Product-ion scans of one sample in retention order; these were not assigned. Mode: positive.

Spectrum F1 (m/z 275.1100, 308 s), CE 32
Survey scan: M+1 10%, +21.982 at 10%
217.105,5% 275.110,100%

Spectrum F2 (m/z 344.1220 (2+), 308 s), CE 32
72.081,15% 88.039,89% 110.072,94% 118.087,18% 130.066,100% 146.061,12% 159.092,59% 170.061,18% 185.056,13% 188.071,60% 206.093,12% 253.093,51% 263.606,12% 282.599,17% 303.604,17% 305.600,30% 312.115,28% 321.119,48% 321.620,13% 344.119,13% 368.120,19% 483.145,19%

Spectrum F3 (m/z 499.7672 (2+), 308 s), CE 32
84.044,20% 84.081,28% 86.096,100% 110.072,43% 116.071,27% 129.102,28% 130.086,10% 147.112,11% 225.098,25% 254.125,13% 267.108,9% 271.147,10% 322.142,9% 354.140,10% 386.203,9% 400.192,9% 493.913,10% 628.307,24% 643.280,56% 644.282,15% 741.388,10% 756.363,16%

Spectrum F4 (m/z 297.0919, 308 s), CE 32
73.047,23% 84.080,3% 91.057,8% 195.059,5% 225.043,14% 229.104,5% 248.990,6% 265.021,30% 266.996,37% 281.051,81% 283.030,100% 285.045,8%

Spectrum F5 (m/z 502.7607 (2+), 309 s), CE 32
70.065,19% 72.081,5% 84.044,13% 84.081,17% 86.096,40% 110.071,43% 116.071,44% 129.102,28% 130.050,14% 147.077,16% 161.093,5% 284.140,6% 431.231,16% 431.733,6% 445.225,21% 445.731,7% 452.218,10% 468.752,5% 502.760,100% 748.361,5% 765.388,5% 861.442,8%

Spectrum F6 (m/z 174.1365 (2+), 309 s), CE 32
98.960,4% 116.966,5% 117.966,5% 130.981,3% 131.982,7% 142.003,4% 145.969,3% 145.997,4% 157.998,5% 159.014,12% 160.014,100% 161.010,21%

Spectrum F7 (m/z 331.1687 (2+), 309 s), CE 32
58.065,27% 70.065,30% 73.384,16% 84.081,51% 98.984,23% 110.071,29% 112.112,100% 129.139,40% 130.594,13% 157.166,14% 187.107,28% 216.777,15% 304.700,14% 320.835,14% 321.717,18% 322.162,21% 322.738,18% 459.285,15% 560.473,15% 605.441,15%

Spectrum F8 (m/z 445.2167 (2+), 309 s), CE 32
70.029,26% 72.081,100% 84.045,32% 84.081,24% 101.071,21% 118.086,19% 129.102,77% 130.050,20% 145.061,21% 173.055,16% 226.119,24% 233.111,14% 239.150,19% 240.135,22% 244.129,15% 355.158,25% 361.207,23% 380.693,29% 445.217,29% 471.258,14% 472.237,16% 489.264,23%

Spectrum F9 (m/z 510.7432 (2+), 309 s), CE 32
84.044,4% 84.081,7% 86.096,4% 110.071,4% 129.102,9% 261.061,6% 335.098,5% 373.666,3% 382.672,5% 396.669,8% 397.172,4% 405.679,7% 430.210,5% 439.215,14% 439.716,6% 453.210,6% 453.710,3% 462.219,16% 462.719,6% 495.743,3% 501.736,9% 510.744,100%

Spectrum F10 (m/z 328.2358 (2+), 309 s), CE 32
84.080,35% 98.084,25% 98.096,58% 98.984,29% 112.112,31% 158.081,35% 176.091,89% 209.159,41% 221.147,26% 238.696,25% 252.202,23% 258.707,20% 259.210,100% 259.708,34% 302.760,25% 310.224,39% 319.228,55% 319.724,27% 328.239,35% 365.274,20% 417.309,28% 462.362,44%

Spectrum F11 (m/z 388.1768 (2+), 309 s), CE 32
58.926,24% 84.044,31% 84.080,31% 86.097,100% 110.071,34% 129.104,31% 131.567,20% 156.863,26% 302.800,32% 303.789,22% 359.464,25% 708.214,23%

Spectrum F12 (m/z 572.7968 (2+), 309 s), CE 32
84.044,28% 84.081,48% 86.097,53% 101.071,15% 110.072,36% 116.071,100% 129.102,58% 186.087,12% 229.155,15% 474.241,15% 488.247,15% 497.260,13% 506.256,23% 524.778,26% 530.782,26% 531.267,16% 545.775,43% 546.279,24% 554.782,20% 563.792,97% 564.295,39% 572.790,13%

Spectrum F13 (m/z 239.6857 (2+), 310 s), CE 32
58.066,12% 81.070,16% 84.081,21% 89.060,33% 99.080,9% 112.112,24% 131.118,23% 133.086,20% 181.916,15% 209.065,11% 210.667,6% 213.163,25% 222.168,56% 222.670,13% 224.969,11% 225.043,100% 226.046,18% 227.022,33% 227.073,6% 230.680,12% 242.038,10% 366.289,10%

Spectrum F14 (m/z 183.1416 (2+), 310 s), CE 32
69.034,28% 72.937,25% 84.081,18% 88.968,23% 89.940,17% 90.948,15% 99.044,14% 102.947,14% 104.963,71% 105.033,32% 105.934,29% 106.935,15% 112.111,20% 123.080,19% 132.959,72% 150.967,100% 165.098,16% 166.052,22% 169.006,14% 169.894,18% 186.935,15% 302.821,20%

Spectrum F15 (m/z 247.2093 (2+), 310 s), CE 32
58.065,23% 60.081,3% 84.081,20% 85.029,35% 86.032,15% 98.097,4% 99.080,3% 112.112,28% 130.112,8% 144.109,7% 187.098,4% 188.101,13% 201.160,4% 210.168,11% 238.696,100% 239.198,26% 275.201,6% 348.254,6% 365.279,27% 366.283,5% 436.355,7%

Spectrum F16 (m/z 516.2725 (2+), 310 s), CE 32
72.081,16% 84.044,33% 84.081,25% 86.097,18% 102.055,36% 129.102,56% 130.087,14% 140.070,28% 147.113,22% 184.107,17% 185.092,17% 213.086,14% 226.119,18% 241.081,16% 259.092,19% 261.156,27% 332.193,46% 431.261,24% 471.173,18% 507.267,100% 507.767,43% 544.345,13%

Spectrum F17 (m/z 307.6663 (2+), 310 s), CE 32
70.065,100% 86.097,5% 88.039,12% 219.607,8% 229.155,12% 255.109,18% 271.151,3% 272.137,19% 341.158,5% 358.185,10% 386.178,62% 387.181,9%

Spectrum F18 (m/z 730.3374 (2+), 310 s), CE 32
101.072,16% 110.071,100% 129.102,42% 130.050,30% 147.077,49% 156.078,14% 161.094,24% 171.078,13% 173.129,17% 185.165,17% 189.088,32% 201.124,12% 209.101,14% 260.161,12% 284.165,30% 657.312,35% 677.341,16% 721.840,15% 725.872,14% 897.111,12% 903.110,12% 936.479,31%

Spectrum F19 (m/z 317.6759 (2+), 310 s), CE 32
55.147,34% 80.611,28% 103.855,36% 110.072,41% 137.165,31% 153.041,60% 156.077,46% 216.104,39% 274.212,34% 294.672,42% 317.677,100%

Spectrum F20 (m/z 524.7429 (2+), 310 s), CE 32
84.044,56% 84.081,64% 86.097,51% 101.071,14% 110.071,76% 129.067,9% 129.102,50% 130.050,16% 136.076,20% 147.077,16% 197.130,14% 225.099,13% 377.698,10% 421.218,12% 524.738,100% 549.759,8% 570.998,8% 575.038,7% 575.282,14% 617.332,9% 633.655,9% 1026.510,8%

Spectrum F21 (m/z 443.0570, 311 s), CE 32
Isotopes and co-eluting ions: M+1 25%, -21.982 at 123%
70.065,21% 72.080,36% 84.044,27% 84.081,24% 86.096,66% 96.071,20% 101.070,39% 110.071,52% 112.112,30% 164.921,22% 184.105,21% 185.164,32% 212.104,27% 213.086,44% 323.104,22% 443.052,100%

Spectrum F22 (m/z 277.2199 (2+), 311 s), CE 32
84.081,51% 102.696,26% 112.112,82% 124.992,52% 129.139,69% 143.003,38% 203.222,77% 208.885,35% 218.868,100% 231.115,35% 233.069,92% 235.170,88% 248.993,49% 262.983,28%

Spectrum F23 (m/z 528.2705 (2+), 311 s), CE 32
84.044,74% 84.081,66% 86.097,59% 101.071,27% 110.072,100% 129.103,71% 130.050,41% 136.076,44% 147.076,43% 197.129,37% 215.142,33% 519.253,20% 524.866,43% 525.046,44% 525.264,35% 528.273,29% 549.758,24% 575.033,40% 575.281,31% 599.797,24% 600.047,31% 600.294,32%

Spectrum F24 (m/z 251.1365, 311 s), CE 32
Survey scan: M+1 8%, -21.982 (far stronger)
72.081,5% 84.959,4% 98.984,7% 138.053,34% 154.083,26% 159.048,43% 174.955,4% 177.057,12% 188.969,27% 192.965,4% 204.966,5% 206.979,40% 218.978,21% 220.995,9% 236.945,5% 236.991,34% 245.934,3% 251.139,100%

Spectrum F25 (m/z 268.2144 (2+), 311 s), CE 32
58.066,16% 81.070,9% 84.081,15% 98.096,6% 99.080,5% 107.011,4% 112.112,33% 129.138,8% 204.152,4% 209.078,100% 218.171,7% 241.689,5% 250.204,4% 250.696,23% 251.196,7% 259.210,16% 259.702,36% 260.204,12% 260.705,5% 268.214,71% 389.273,5% 407.291,5%

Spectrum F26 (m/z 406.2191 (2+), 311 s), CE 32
84.081,4% 86.097,35% 88.039,6% 110.071,46% 129.102,5% 141.103,8% 147.113,5% 156.076,8% 156.103,8% 183.112,8% 201.123,100% 202.127,7% 229.119,12% 251.150,4% 266.160,8% 284.172,12% 348.705,5% 406.219,15% 437.216,6% 468.300,5% 583.321,27% 584.320,6%

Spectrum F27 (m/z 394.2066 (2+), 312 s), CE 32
70.065,4% 72.081,3% 86.096,29% 88.040,10% 127.051,3% 129.102,5% 141.103,8% 156.103,6% 172.072,4% 183.114,7% 201.124,100% 202.127,7% 229.118,12% 302.785,3% 460.220,9% 502.276,5% 559.111,4% 559.295,47% 560.298,8%

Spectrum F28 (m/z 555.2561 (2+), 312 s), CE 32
84.045,14% 84.081,16% 86.097,21% 101.071,7% 102.038,10% 110.071,44% 129.102,22% 129.139,5% 130.050,22% 147.077,37% 187.144,12% 199.091,14% 209.102,6% 227.084,7% 260.160,7% 384.708,5% 407.190,5% 435.183,5% 524.745,5% 533.262,100% 533.762,46% 668.334,6%

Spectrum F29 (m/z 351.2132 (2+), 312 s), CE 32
72.081,100% 84.044,16% 84.081,15% 86.096,36% 102.055,9% 129.102,40% 130.086,10% 147.113,21% 171.149,12% 197.129,43% 209.092,11% 215.139,22% 225.124,8% 226.119,15% 230.150,15% 243.141,8% 244.129,15% 261.156,53% 296.197,6% 324.192,10% 360.224,35% 459.292,23%

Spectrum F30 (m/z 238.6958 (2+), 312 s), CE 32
58.065,5% 73.047,4% 84.081,14% 89.060,100% 112.112,15% 131.118,9% 133.086,61% 176.951,4% 177.113,8% 207.033,5% 208.068,10% 209.068,4% 210.169,5% 211.027,5% 224.064,43% 224.969,7% 225.042,47% 226.082,3% 227.022,16% 238.696,56% 241.036,22% 365.283,14%

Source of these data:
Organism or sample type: Homo sapiens
Acquired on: Thermo Q Exactive HF-X Orbitrap
This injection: clinical group: low semen quality; birth outcome: Not-live birth; material: seminal plasma; chromatography: Reversed phase; Acquity UPLC HSS T3 C18 (100 x 2.1mm, 1.8um); seminal quality: LSQ
Project: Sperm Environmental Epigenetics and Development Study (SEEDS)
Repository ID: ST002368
